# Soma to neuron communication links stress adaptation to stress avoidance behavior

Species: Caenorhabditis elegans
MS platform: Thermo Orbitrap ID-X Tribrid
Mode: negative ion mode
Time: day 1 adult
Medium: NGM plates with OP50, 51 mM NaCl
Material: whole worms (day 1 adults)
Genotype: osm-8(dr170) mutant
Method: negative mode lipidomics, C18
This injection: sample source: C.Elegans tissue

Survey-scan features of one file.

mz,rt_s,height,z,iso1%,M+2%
309.1344,1010,5.2e4,-,-,-
513.3067,1010,5.1e4,-,-,-
455.3740,1010,4.9e4,-,-,-
404.2006,1010,4.6e4,-,-,-
405.2492,1010,4.5e4,-,-,-
457.3167,1010,4.5e4,-,-,-
312.2263,1010,3.7e4,-,-,-
957.6873,1012,2.3e5,1,60,-
894.5808,1012,1.5e5,1,45,-
815.5526,1012,8.7e4,-,-,-
878.6609,1012,8.2e4,-,-,-
272.1221,1012,6.9e4,-,-,-
393.2128,1012,6.2e4,-,-,-
573.3280,1012,5.2e4,-,-,-
469.3532,1012,5.1e4,-,-,-
589.3229,1012,4.5e4,-,-,-
297.0976,1012,4.3e4,-,-,-
427.2699,1012,4.1e4,-,-,-
796.5853,1013,1.7e5,1,65,-
413.2543,1013,5.9e4,-,-,-
357.2645,1013,4.8e4,-,-,-
387.2750,1013,4.4e4,-,-,-
743.6066,1015,2.6e5,1,51,-
746.5700,1015,9.4e4,-,-,-
494.2235,1015,4.5e4,-,-,-
893.6673,1016,2.5e5,-,-,-
866.6482,1016,1.6e5,-,-,-
972.6958,1018,2.5e5,-,-,-
691.5515,1018,1.9e5,1,53,-
448.2270,1018,3.7e4,-,-,-
685.5733,1019,1.9e5,-,-,-
822.6011,1019,1.8e5,1,51,-
622.5776,1019,1.7e5,-,-,-
798.5624,1019,7.3e4,-,-,-
995.7271,1022,1.1e5,1,54,-
682.5265,1022,6.2e4,-,-,-
655.5073,1022,4.0e4,-,-,-
656.5107,1022,3.9e4,-,-,-
640.5886,1024,1.4e5,-,-,-
714.6253,1026,1.4e5,-,-,-
